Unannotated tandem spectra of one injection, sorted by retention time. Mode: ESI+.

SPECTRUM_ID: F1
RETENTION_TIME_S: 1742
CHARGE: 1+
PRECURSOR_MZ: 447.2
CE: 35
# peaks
254.2 ... 5141
255.1 ... 6987
256.1 ... 8027
282.0 ... 5659
283.0 ... 4336
323.1 ... 3625
357.0 ... 9999
358.0 ... 9223
375.0 ... 7797
376.0 ... 5234

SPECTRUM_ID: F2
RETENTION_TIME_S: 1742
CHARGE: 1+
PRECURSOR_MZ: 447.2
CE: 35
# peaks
253.1 ... 3269
254.5 ... 3352
255.1 ... 5761
282.1 ... 3278
323.0 ... 3300
356.4 ... 2805
357.1 ... 9999
360.2 ... 2876
375.0 ... 5185
430.1 ... 2536

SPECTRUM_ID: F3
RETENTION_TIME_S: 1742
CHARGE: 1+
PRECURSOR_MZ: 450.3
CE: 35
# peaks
255.1 ... 3120
257.1 ... 6406
283.3 ... 2380
284.2 ... 2551
319.1 ... 2614
325.0 ... 2917
359.0 ... 9999
362.2 ... 4077
377.1 ... 5004
392.3 ... 3747

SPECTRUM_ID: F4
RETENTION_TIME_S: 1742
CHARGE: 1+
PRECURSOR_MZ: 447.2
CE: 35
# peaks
252.1 ... 2296
253.4 ... 2866
254.0 ... 5507
280.3 ... 2010
281.1 ... 3293
322.0 ... 2624
355.2 ... 2086
356.1 ... 9999
359.2 ... 2226
373.9 ... 4099

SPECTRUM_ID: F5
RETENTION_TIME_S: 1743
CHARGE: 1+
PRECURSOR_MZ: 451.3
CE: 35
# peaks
217.0 ... 2727
257.4 ... 2478
258.2 ... 4011
284.6 ... 2842
291.1 ... 2888
320.1 ... 5405
360.2 ... 6122
363.2 ... 4973
377.6 ... 2505
393.3 ... 9999

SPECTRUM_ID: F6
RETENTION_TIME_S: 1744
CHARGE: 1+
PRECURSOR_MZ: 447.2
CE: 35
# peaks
253.2 ... 3894
254.2 ... 3938
255.1 ... 8310
256.0 ... 7890
282.2 ... 4379
322.9 ... 3437
357.1 ... 9833
358.0 ... 9999
375.1 ... 5917
376.0 ... 4543

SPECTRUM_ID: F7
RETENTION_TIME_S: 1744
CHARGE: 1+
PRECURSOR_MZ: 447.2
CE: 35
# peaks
253.2 ... 2553
254.9 ... 7397
282.1 ... 5161
323.0 ... 3545
356.2 ... 2075
356.9 ... 9999
360.3 ... 2040
375.0 ... 6523
385.3 ... 1919
430.4 ... 3310

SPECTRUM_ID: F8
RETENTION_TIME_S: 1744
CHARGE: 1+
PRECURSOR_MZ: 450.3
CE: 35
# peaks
255.1 ... 3144
257.1 ... 6694
284.1 ... 3364
319.1 ... 3974
325.0 ... 3755
359.1 ... 9999
362.2 ... 4160
377.0 ... 3676
392.3 ... 5312
432.6 ... 4292

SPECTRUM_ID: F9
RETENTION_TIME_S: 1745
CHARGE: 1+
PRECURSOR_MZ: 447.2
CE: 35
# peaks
236.0 ... 2391
252.1 ... 3405
254.1 ... 9999
281.1 ... 4130
322.2 ... 2412
355.5 ... 5278
356.2 ... 7851
359.1 ... 2077
374.0 ... 5493
429.1 ... 2949

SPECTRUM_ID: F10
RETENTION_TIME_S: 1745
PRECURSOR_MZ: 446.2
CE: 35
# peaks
251.1 ... 3825
253.1 ... 8988
280.1 ... 3650
298.2 ... 2129
320.9 ... 4172
354.5 ... 3320
355.1 ... 9999
373.1 ... 5507
383.2 ... 3693
428.3 ... 5395

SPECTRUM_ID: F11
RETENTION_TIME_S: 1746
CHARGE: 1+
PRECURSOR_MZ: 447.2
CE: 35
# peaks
176.8 ... 6630
254.2 ... 3186
255.1 ... 9999
256.1 ... 8315
282.1 ... 3413
357.2 ... 7348
358.1 ... 7616
374.9 ... 6279
375.9 ... 4626
431.1 ... 4499

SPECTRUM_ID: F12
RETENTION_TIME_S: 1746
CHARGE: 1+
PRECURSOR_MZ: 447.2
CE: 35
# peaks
253.1 ... 2727
254.3 ... 3064
255.1 ... 8564
282.0 ... 3501
322.7 ... 4179
357.1 ... 9999
375.1 ... 4055
385.1 ... 2927
429.8 ... 2932
430.6 ... 6425

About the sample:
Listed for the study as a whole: Medicago truncatula, blank sample
Acquired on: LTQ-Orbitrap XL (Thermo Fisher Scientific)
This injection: tissue: shoot; treatment: 13C-labeled; organism: Medicago truncatula; cultivar: Jemalong A17
Title: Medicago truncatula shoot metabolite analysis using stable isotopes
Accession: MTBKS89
